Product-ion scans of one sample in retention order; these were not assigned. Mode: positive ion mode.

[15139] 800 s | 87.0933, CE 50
strong (>30%): 70.0731
medium (5-30%): 42.0418 41.0385

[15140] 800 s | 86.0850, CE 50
strong (>30%): 69.0697
medium (5-30%): 41.0384

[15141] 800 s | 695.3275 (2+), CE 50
strong (>30%): 695.3322
medium (5-30%): 1024.7859 931.3341 737.5180 582.2960 241.9812 228.4311 228.4073 175.1206 145.4911

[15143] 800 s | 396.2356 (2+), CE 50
strong (>30%): 84.0806
medium (5-30%): 473.2389 244.1660 231.1495 228.4326 228.3970 130.0856 120.0809 102.0550 99.8282

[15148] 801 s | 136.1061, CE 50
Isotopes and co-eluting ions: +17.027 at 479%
strong (>30%): 89.0974
medium (5-30%): 136.1062
weak (<5%): 91.0541 59.0594

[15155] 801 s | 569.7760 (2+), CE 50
strong (>30%): 228.4097
medium (5-30%): 913.4490 503.8037 276.2909 183.6741 167.6734 131.5638

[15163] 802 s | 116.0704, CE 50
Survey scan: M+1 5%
strong (>30%): 70.0650
medium (5-30%): 116.0705

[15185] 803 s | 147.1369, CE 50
strong (>30%): 84.0806
medium (5-30%): 130.0861
weak (<5%): 67.0542 56.0493

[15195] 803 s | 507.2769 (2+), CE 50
strong (>30%): 827.4238 228.4196 143.1182
medium (5-30%): 422.7309 414.2107 228.4816 228.3702 228.3238 171.0771 157.5412 143.0821 135.8281 120.3703

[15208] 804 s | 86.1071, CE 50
strong (>30%): 69.0697
medium (5-30%): 44.0494 41.0385

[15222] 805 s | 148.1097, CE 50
strong (>30%): 85.0839 84.0807
medium (5-30%): 131.0898
weak (<5%): 84.0443 68.0574 57.0528 56.0494

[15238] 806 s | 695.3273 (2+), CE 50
strong (>30%): 695.3289
medium (5-30%): 950.4659 877.3639 582.2998 440.1904 434.1770 273.5984 228.4282 228.3982 175.1187 171.0771

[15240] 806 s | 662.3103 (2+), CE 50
strong (>30%): 228.4265
medium (5-30%): 977.1238 813.8636 756.5336 349.6821 309.4087 228.3946 180.5490 158.9202 144.0927

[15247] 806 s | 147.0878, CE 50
strong (>30%): 84.0807
medium (5-30%): 130.0862
weak (<5%): 67.0543 56.0493

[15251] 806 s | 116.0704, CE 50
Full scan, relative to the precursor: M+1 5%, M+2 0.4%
strong (>30%): 70.0650
medium (5-30%): 116.0705

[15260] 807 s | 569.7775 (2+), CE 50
strong (>30%): 228.4311 228.3979
medium (5-30%): 340.8766 231.0853 181.2545 147.1391 129.1019

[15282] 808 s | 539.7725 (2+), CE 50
strong (>30%): 228.4093
medium (5-30%): 1065.8414 552.1921 533.3911 374.4379 192.2700 184.0915 115.5660

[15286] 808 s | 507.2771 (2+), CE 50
strong (>30%): 826.4204 507.2779 413.7119 228.4273 143.1181
medium (5-30%): 889.5056 713.3738 686.8210 424.6279 422.2224 401.2100 392.2240 339.6690 300.1207 228.3955 171.0767 151.4671 143.0820 136.5562 122.0866 115.0868 112.0867

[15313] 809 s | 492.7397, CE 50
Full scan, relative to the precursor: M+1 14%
strong (>30%): 70.0649
medium (5-30%): 346.9428 84.0806

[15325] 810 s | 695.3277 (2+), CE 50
strong (>30%): 950.4592 695.3308 582.2991 271.0989 228.4237 171.0762

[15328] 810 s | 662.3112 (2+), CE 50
strong (>30%): 390.7838 257.0212 228.4073 187.1077 171.0760 140.9392

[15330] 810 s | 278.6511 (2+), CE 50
strong (>30%): 228.4174 195.0765 153.0655 125.0709 70.0650
medium (5-30%): 311.1464 303.1753 287.1466 267.4482 158.0927 132.0412 116.0705 104.5301 85.9906 84.0807 64.7828 60.0555

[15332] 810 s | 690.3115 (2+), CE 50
strong (>30%): 228.4249 187.1083
medium (5-30%): 841.3834 671.8370 454.2323 357.1777 320.2646 171.0747 143.0815

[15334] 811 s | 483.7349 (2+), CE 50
strong (>30%): 513.2429 228.4174
medium (5-30%): 753.9409 228.3617 196.2954 187.1079 122.7607 105.7245

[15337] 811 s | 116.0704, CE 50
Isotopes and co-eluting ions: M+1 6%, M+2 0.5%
strong (>30%): 70.0650
medium (5-30%): 116.0705

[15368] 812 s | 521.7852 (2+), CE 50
strong (>30%): 228.4361 228.4035
medium (5-30%): 580.0546 450.5384 302.6222 280.3440 129.1024

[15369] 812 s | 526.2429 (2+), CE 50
strong (>30%): 766.3462 228.4097 189.0880 127.0860 110.0709
medium (5-30%): 408.3580 346.1198 318.3363 318.2881 228.4512 189.2957 149.5262

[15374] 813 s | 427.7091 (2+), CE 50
strong (>30%): 848.7620 668.5428 663.5940 611.2527 538.3972 483.1971 398.9111 346.5871 248.5966 228.4305 155.0449 129.1013 127.0867 119.5848 104.2846

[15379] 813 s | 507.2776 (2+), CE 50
strong (>30%): 228.4255 169.5404 143.1174
medium (5-30%): 750.4449 703.8184 177.3134 171.0777 151.0850 149.3439 140.1124 106.6920

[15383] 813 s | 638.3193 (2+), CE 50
strong (>30%): 1157.4000 1120.4865 1090.5179 424.3444 230.0652 228.4280 207.8193 143.0819

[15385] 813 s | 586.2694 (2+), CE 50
strong (>30%): 228.4357 228.4037
medium (5-30%): 686.1298 646.8499 372.8900 283.1125 193.2034 181.3379 172.2744

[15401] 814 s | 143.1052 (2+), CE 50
strong (>30%): 228.4269 134.5924 115.0867 98.0599 92.5631 70.0650
medium (5-30%): 213.6392 202.8652 155.9919 97.1559 65.3555

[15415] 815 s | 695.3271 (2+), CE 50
strong (>30%): 228.4099
medium (5-30%): 1284.8047 800.1909 695.3314 344.1934 330.2355 203.2785 188.8819

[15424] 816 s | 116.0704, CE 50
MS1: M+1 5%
strong (>30%): 70.0650
medium (5-30%): 116.0705

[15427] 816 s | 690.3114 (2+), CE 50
strong (>30%): 926.4034 756.3219 728.3448 454.2279 357.1760 286.0258 230.6430 228.4088 187.1083 171.0772 155.0829 145.6850 143.0819

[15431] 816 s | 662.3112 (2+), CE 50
strong (>30%): 912.4688 228.4233 187.1072 178.4945 171.0763 143.0811
medium (5-30%): 512.0624 228.3987

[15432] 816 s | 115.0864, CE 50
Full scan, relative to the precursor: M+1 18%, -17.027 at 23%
strong (>30%): 70.0650
medium (5-30%): 115.0867
weak (<5%): 99.9031 62.0083 42.9869

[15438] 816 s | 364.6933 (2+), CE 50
strong (>30%): 228.4251 175.1188 86.0602 84.0807
medium (5-30%): 228.3663 189.3714 99.1081

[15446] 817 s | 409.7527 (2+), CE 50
strong (>30%): 228.4173 203.1019 129.1024
medium (5-30%): 624.5385 311.4996 305.3927 187.3103 185.1659 140.0709 123.7082 101.0713 98.2479 86.0963

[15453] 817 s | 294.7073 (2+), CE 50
strong (>30%): 228.4287 129.1022 86.0961 84.0806 72.0806
medium (5-30%): 228.3977 130.2944 100.3175 77.0386

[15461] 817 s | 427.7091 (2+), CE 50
strong (>30%): 611.2516 483.1944 228.4175 155.0453
medium (5-30%): 583.2582 555.3820 411.2079 311.1483 306.8743 301.1872 129.1020 128.0910 127.0868 115.0865 112.0865 98.3589 95.0603

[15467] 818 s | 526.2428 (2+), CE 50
strong (>30%): 766.3471 228.4286 223.1561 110.0711
medium (5-30%): 815.6946 618.6046 558.5038 337.5661 189.0882 178.9402 178.1338 141.6209 129.4414

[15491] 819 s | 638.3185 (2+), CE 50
strong (>30%): 228.4110
medium (5-30%): 593.4672 485.2773 412.5679 325.6379 269.0281 255.0439 171.0758 155.1716 143.1050

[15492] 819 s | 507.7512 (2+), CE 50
strong (>30%): 557.2830 228.4117
medium (5-30%): 854.4554 529.5232 439.8140 228.4675 228.3492 156.3799 129.1386 106.6562

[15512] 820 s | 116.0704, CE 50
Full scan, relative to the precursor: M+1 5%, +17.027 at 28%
strong (>30%): 70.0650
medium (5-30%): 116.0705

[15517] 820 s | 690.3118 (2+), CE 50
strong (>30%): 228.4175
medium (5-30%): 1284.3949 1170.2468 1008.6774 952.4555 727.0226 187.1077 171.0763 155.0811

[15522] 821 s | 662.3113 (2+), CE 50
strong (>30%): 228.4353 228.4031
medium (5-30%): 964.7294 735.2856 705.3742 533.9434 533.6271 340.9965 244.5166 187.1087 151.4436 143.9415

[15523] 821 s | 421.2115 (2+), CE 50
strong (>30%): 228.4176
medium (5-30%): 536.9025 235.1282 228.4936 222.3481 203.1047 127.0859

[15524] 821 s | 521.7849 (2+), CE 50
strong (>30%): 228.4281 129.1024
medium (5-30%): 616.3358 235.4521 228.3970 191.1661

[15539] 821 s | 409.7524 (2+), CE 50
strong (>30%): 228.4176 129.1022
medium (5-30%): 381.0901 233.0722 203.1023 171.3848 147.1123 140.0709 131.2926 101.9633 86.0963

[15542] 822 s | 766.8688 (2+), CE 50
strong (>30%): 1090.5240 228.4114
medium (5-30%): 946.8773 906.5612 361.0336 294.1104 230.0909 186.1240 171.0777

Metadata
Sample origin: Escherichia coli
Mass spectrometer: Thermo Orbitrap Exploris 240
Material: culture supernatant
Treatment: untreated growth control
Time: 2 h
Strain: clinical isolate
Sample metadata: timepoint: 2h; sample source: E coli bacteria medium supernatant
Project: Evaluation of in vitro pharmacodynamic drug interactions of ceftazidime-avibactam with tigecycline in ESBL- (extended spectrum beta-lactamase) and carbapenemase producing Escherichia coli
